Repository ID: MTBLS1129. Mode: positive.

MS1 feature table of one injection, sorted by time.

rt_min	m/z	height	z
2.71	759.173	1.4e4	-
2.71	758.776	1.2e4	1
2.71	948.462	1.0e4	-
2.71	759.374	9.6e3	-
2.71	948.208	8.0e3	2
2.71	948.965	5.6e3	-
2.71	759.572	4.4e3	-
2.71	766.565	3.7e3	-
2.71	766.764	3.1e3	-
2.71	947.963	2.8e3	-
2.71	393.757	2.7e3	2
2.71	766.360	2.6e3	-
2.71	207.124	2.6e3	-
2.71	957.946	2.6e3	-
2.72	759.368	8.0e3	-
2.72	948.215	7.3e3	2
2.72	793.384	2.4e3	-
2.73	749.373	4.4e3	2
2.73	749.122	3.0e3	2
2.73	736.565	2.5e3	-
2.73	736.163	4.6e3	-
2.73	736.363	4.1e3	-
2.73	282.903	3.6e3	-
2.73	919.955	3.5e3	2
2.73	167.549	3.4e3	-
2.73	919.694	2.6e3	2
2.74	497.005	1.3e4	-
2.74	496.754	1.2e4	2
2.74	491.932	6.3e3	3
2.74	662.000	4.8e3	3
2.74	271.916	3.9e3	-
2.74	735.964	3.8e3	-
2.74	506.269	3.5e3	-
2.74	497.508	3.3e3	-
2.74	737.392	2.8e3	2
2.74	919.948	2.8e3	2
2.75	272.933	1.0e4	-
2.75	478.488	6.8e3	-
2.75	478.239	6.7e3	2
2.75	437.235	1.5e4	1
2.75	415.252	4.9e3	1
2.75	400.584	4.9e3	3
2.75	637.314	3.3e3	3
2.75	717.703	2.4e3	3
2.76	538.782	8.2e3	2
2.76	538.531	7.0e3	2
2.76	300.199	1.4e4	2
2.76	263.138	2.3e3	-
2.77	360.236	3.8e3	-
2.77	124.041	2.3e3	-
2.78	257.975	9.7e3	-
2.79	249.918	2.6e3	-
2.79	248.223	1.6e4	-
2.79	882.565	3.5e3	1
2.79	294.862	2.4e3	3
2.80	441.787	6.6e3	2
2.80	245.138	2.6e3	-
2.81	555.363	5.4e3	1
2.81	278.184	3.0e3	-
2.81	443.270	7.4e3	3
2.81	552.237	4.5e3	-
2.83	257.979	9.8e3	-
2.83	375.165	9.8e3	1
2.83	481.261	8.2e3	-
2.84	476.305	1.6e4	-
2.84	631.346	2.3e3	-
2.85	236.070	2.9e3	-
2.86	236.073	2.9e3	-
2.86	218.974	2.9e3	-
2.86	609.971	2.8e3	-
2.86	433.940	3.0e3	2
2.87	594.615	5.4e3	3
2.87	236.999	3.4e3	-
2.87	847.899	2.7e3	2
2.87	578.253	3.8e3	3
2.87	434.193	3.2e3	2
2.87	147.035	2.6e3	-
2.87	452.248	2.3e3	2
2.89	516.315	7.4e3	-
2.89	393.201	3.7e3	-
2.89	393.452	3.6e3	-
2.89	416.227	2.6e3	-
2.89	360.187	2.6e3	-
2.89	241.999	2.6e3	-
2.90	475.325	3.4e3	-
2.90	460.256	2.4e3	-
2.91	282.907	4.1e3	1
2.91	520.332	9.8e3	-
2.91	525.287	4.9e3	1
2.91	455.162	4.0e3	1
2.91	240.968	2.4e3	-
2.92	239.966	1.1e4	1
2.92	257.979	9.2e3	-
2.92	227.059	1.7e4	-
2.92	229.056	4.9e3	-
2.92	245.914	2.5e3	-
2.93	227.056	1.6e4	-
2.93	471.259	4.8e3	-
2.93	212.119	3.0e3	-
2.93	154.004	3.0e3	-
2.93	572.814	2.5e3	-
2.93	216.950	2.4e3	-
2.94	564.321	5.1e3	2
2.94	471.009	3.3e3	2
2.94	304.210	2.7e3	-
2.94	631.376	2.6e3	-
2.94	604.312	4.0e3	3
2.94	419.720	2.6e3	2
2.95	400.242	4.9e3	3
2.95	599.848	4.4e3	2
2.95	245.917	2.3e3	-
2.96	282.907	4.0e3	1
2.96	503.766	2.5e3	2
2.96	438.993	2.6e3	2
2.96	578.558	2.5e3	-
2.96	439.248	2.4e3	-
2.97	272.933	1.0e4	-
2.97	584.994	2.3e3	3
2.97	564.359	6.5e3	1
2.97	569.312	2.9e3	-
2.98	236.999	3.2e3	-
2.98	574.809	3.3e3	2
2.99	441.396	1.3e4	-
2.99	525.135	3.2e3	1
2.99	126.129	2.8e3	-
3.00	459.230	4.6e3	2
3.00	459.480	4.4e3	-
3.02	316.055	1.7e4	-
3.02	280.096	7.3e3	-
3.02	88.022	6.7e3	-
3.02	100.112	4.5e3	-
3.02	192.943	3.7e3	-
3.02	257.975	8.7e3	-
3.02	507.778	3.4e3	2
3.02	241.995	2.5e3	-
3.03	564.261	5.1e3	-
3.03	508.027	3.9e3	-
3.03	118.122	7.2e3	-
3.03	783.852	6.7e3	1
3.03	608.385	4.3e3	1
3.03	176.554	3.5e3	-
3.03	218.974	2.8e3	-
3.03	535.554	2.7e3	3
3.04	427.167	1.4e4	1
3.04	363.168	3.7e3	-
3.06	282.907	4.1e3	-
3.06	270.208	2.8e3	-
3.06	245.914	2.4e3	-
3.06	689.363	2.3e3	-
3.07	540.041	3.6e3	-
3.07	539.788	3.1e3	2
3.07	270.205	2.7e3	-
3.09	457.177	1.1e4	1
3.09	257.979	8.5e3	-
3.09	271.916	3.3e3	-
3.09	491.731	2.9e3	2
3.09	652.412	3.0e3	1
3.10	219.896	2.7e3	-
3.11	411.170	6.3e3	1
3.11	326.067	3.5e3	-
3.11	443.007	2.5e3	-
3.12	726.341	9.2e3	2
3.12	236.999	3.0e3	-
3.12	497.213	2.4e3	3
3.13	239.966	1.1e4	-
3.13	655.887	6.1e3	2
3.14	282.903	3.9e3	-
3.15	257.979	8.3e3	-
3.15	713.424	4.3e3	1
3.15	559.344	3.3e3	1
3.15	301.075	2.8e3	-
3.15	89.507	2.6e3	-
3.15	464.019	2.6e3	2
3.15	357.214	2.5e3	2
3.16	968.916	3.6e3	1
3.16	217.107	7.2e3	-
3.16	173.079	3.3e3	-
3.16	904.884	3.2e3	2
3.16	301.070	2.6e3	-
3.16	875.212	2.6e3	-
3.17	875.015	2.6e3	-
3.17	460.255	2.5e3	-
3.19	241.105	1.2e4	-
3.19	863.612	3.0e3	-
3.19	521.808	2.5e3	2
3.20	863.811	2.5e3	-
3.20	863.411	2.4e3	-
3.20	169.046	7.4e3	-
3.20	838.200	6.3e3	-
3.20	838.398	4.2e3	-
3.20	838.598	2.7e3	-
3.20	236.070	2.5e3	-
3.21	837.998	7.6e3	-
3.21	837.797	6.7e3	1
3.21	837.596	3.0e3	-
3.21	188.068	3.1e3	-
3.22	241.995	2.7e3	-
3.22	854.812	1.0e4	1
3.22	855.011	8.1e3	-
3.22	854.610	7.8e3	1
3.22	271.114	6.9e3	-
3.22	854.412	3.8e3	1
3.22	145.002	2.4e3	-
3.23	855.213	5.6e3	-
3.23	271.916	3.2e3	-
3.23	245.917	2.6e3	-
3.23	450.707	2.6e3	2
3.24	123.040	1.3e4	-
3.24	843.407	8.6e3	-
3.24	843.609	7.0e3	-
3.24	843.810	4.7e3	-
3.24	282.907	4.1e3	-
3.24	427.167	2.6e3	-
3.25	843.207	6.9e3	1
3.25	843.009	3.5e3	1
3.25	245.914	2.5e3	-
3.25	817.999	1.7e4	-
3.25	818.198	1.2e4	-
3.26	817.598	1.7e4	1
3.26	817.393	8.2e3	1
3.26	825.391	5.0e3	-
3.26	825.590	4.9e3	-
3.26	825.784	3.0e3	-
3.26	219.896	2.8e3	-
3.26	824.982	2.4e3	1
3.26	825.190	4.1e3	-
3.26	825.583	3.9e3	-
3.26	687.986	2.4e3	3
3.27	259.203	1.3e4	1
3.27	601.219	3.5e3	-
3.27	256.954	3.3e3	-
3.28	257.975	8.0e3	-
3.29	553.532	5.1e3	2
3.29	737.703	3.2e3	3
3.29	274.968	3.2e3	-
3.30	203.063	9.6e3	-
3.30	553.782	7.5e3	-
3.30	271.913	2.9e3	-
3.30	256.168	2.9e3	-
3.31	299.108	1.6e4	1
3.31	315.077	3.8e3	-
3.31	241.995	2.5e3	-
3.31	219.899	2.6e3	-
3.32	285.131	9.4e3	1
3.32	341.132	2.3e3	-
3.33	870.015	7.1e3	-
3.33	725.014	7.1e3	-
3.33	725.354	4.6e3	-
3.33	369.145	3.8e3	-
3.33	247.083	3.8e3	-
3.33	869.415	3.5e3	1
3.33	906.191	2.5e3	-
3.33	185.114	1.7e4	-
3.33	987.728	1.5e4	1
3.33	987.476	1.2e4	2
3.33	869.813	7.8e3	-
3.33	988.228	7.4e3	-
3.33	869.615	6.5e3	1
3.33	987.225	6.5e3	-
3.33	724.847	5.6e3	3
3.33	870.215	4.9e3	-
3.33	247.086	3.7e3	-
3.33	797.975	3.2e3	-
3.33	797.772	2.8e3	-
3.33	705.725	2.5e3	-
3.33	724.678	2.5e3	1
3.34	846.069	1.5e4	-
3.34	845.966	1.4e4	-
3.34	769.517	8.6e3	-
3.34	766.932	3.9e3	-
3.34	830.760	3.4e3	-
3.34	905.918	3.2e3	-
3.34	712.223	3.1e3	-
3.34	996.708	2.5e3	2
3.34	996.509	2.4e3	-
3.34	769.335	1.9e4	-
3.34	705.143	1.8e4	-
3.34	705.310	1.6e4	-
3.34	846.270	9.4e3	-
3.34	651.132	8.4e3	-
3.34	830.678	4.9e3	-
3.34	651.287	4.1e3	-
3.34	712.082	3.8e3	-
3.34	830.839	2.8e3	-
3.35	705.394	1.1e4	-
3.35	650.978	1.0e4	-
3.35	858.209	6.6e3	1
3.35	715.345	6.1e3	3
3.35	858.811	5.5e3	-
3.35	830.592	5.3e3	-
3.35	766.780	4.6e3	-
3.35	715.844	4.3e3	-
3.35	186.036	3.2e3	-
3.35	859.014	3.1e3	-
3.35	715.175	3.0e3	-
3.35	271.916	2.8e3	-
3.35	858.411	8.9e3	1
3.35	715.511	7.1e3	-
3.35	858.611	7.0e3	-
3.35	939.741	6.3e3	-
3.35	769.698	4.0e3	-
3.35	858.011	2.6e3	-
3.36	240.150	1.8e4	-
3.36	694.332	1.0e4	-
3.36	846.368	5.6e3	-
3.36	693.836	5.0e3	-
3.36	832.600	1.6e4	1
3.36	832.998	1.6e4	1
3.36	694.170	1.4e4	-
3.36	833.200	1.0e4	-
3.36	693.998	1.0e4	3
3.36	832.400	6.9e3	-
3.36	694.503	6.8e3	-
3.36	833.402	6.2e3	-
3.36	840.389	4.0e3	-
3.36	840.187	3.9e3	-
3.36	840.588	3.5e3	-
3.36	700.493	2.7e3	-
3.36	243.085	2.6e3	-
3.36	849.864	2.5e3	-
3.37	940.067	9.5e3	-
3.37	939.849	9.3e3	3
3.37	260.925	2.6e3	-
3.37	241.995	2.5e3	-
3.37	840.786	2.4e3	-
3.37	942.395	1.3e4	2
3.37	939.958	9.1e3	-
3.37	641.247	5.7e3	3
3.37	940.298	5.1e3	-
3.37	594.548	4.7e3	2
3.38	594.296	3.6e3	2
3.38	940.413	3.0e3	-
3.38	168.023	2.7e3	-
3.38	245.914	2.7e3	-
3.38	341.133	3.3e3	-
3.39	998.624	9.3e3	-
3.39	998.753	9.3e3	-
3.39	341.129	3.2e3	-
3.39	887.727	3.6e3	-
3.40	939.945	7.4e3	-
3.40	887.836	4.3e3	-
3.40	830.760	3.3e3	-
3.40	274.965	3.2e3	-
3.40	888.005	3.1e3	-
3.40	999.062	3.1e3	-
3.40	922.732	2.4e3	-
3.41	532.146	3.5e3	-
3.41	999.626	2.6e3	-
3.41	463.143	1.6e4	1
3.41	377.183	1.3e4	1
3.41	126.127	1.1e4	1
3.41	526.131	7.1e3	-
3.41	447.387	6.2e3	-
3.41	427.666	5.6e3	-
3.41	755.052	2.9e3	-
3.41	922.509	2.9e3	-
3.41	335.174	2.8e3	-
3.41	991.315	2.7e3	-
3.41	528.127	2.4e3	-
3.42	431.194	5.7e3	1
3.42	389.211	5.2e3	1
3.42	830.452	3.6e3	-
3.43	203.063	1.1e4	-
3.44	805.385	1.2e4	-
3.44	805.188	1.1e4	1
3.44	805.587	9.7e3	-
3.44	805.786	6.7e3	-
3.44	804.986	5.0e3	1
3.44	812.975	2.5e3	-
3.44	813.178	2.3e3	-
3.45	220.023	2.6e3	-
3.45	218.974	2.6e3	-
3.45	433.153	1.6e4	1
3.45	363.170	2.7e3	-
3.45	881.434	2.5e3	-
3.46	219.896	3.2e3	-
3.46	274.968	3.2e3	-
3.46	230.893	2.5e3	-
3.47	271.913	3.0e3	-
3.47	144.982	2.5e3	-
3.47	241.995	2.4e3	-
3.47	723.803	4.7e3	-
3.47	245.914	2.4e3	-
3.47	249.915	2.4e3	-
3.48	199.188	4.1e3	-
3.48	723.932	3.5e3	-
3.48	311.175	1.3e4	1
3.48	775.429	6.1e3	-
3.48	229.139	4.7e3	-
3.48	678.690	2.7e3	-
3.49	304.248	1.3e4	1
3.49	834.999	3.8e3	-
3.49	844.211	3.5e3	-
3.49	843.808	3.3e3	-
3.49	844.011	3.1e3	-
3.49	844.412	2.3e3	-
3.50	775.568	4.5e3	-
3.50	331.210	9.3e3	1
3.51	98.984	5.4e3	-
3.51	183.078	3.8e3	-
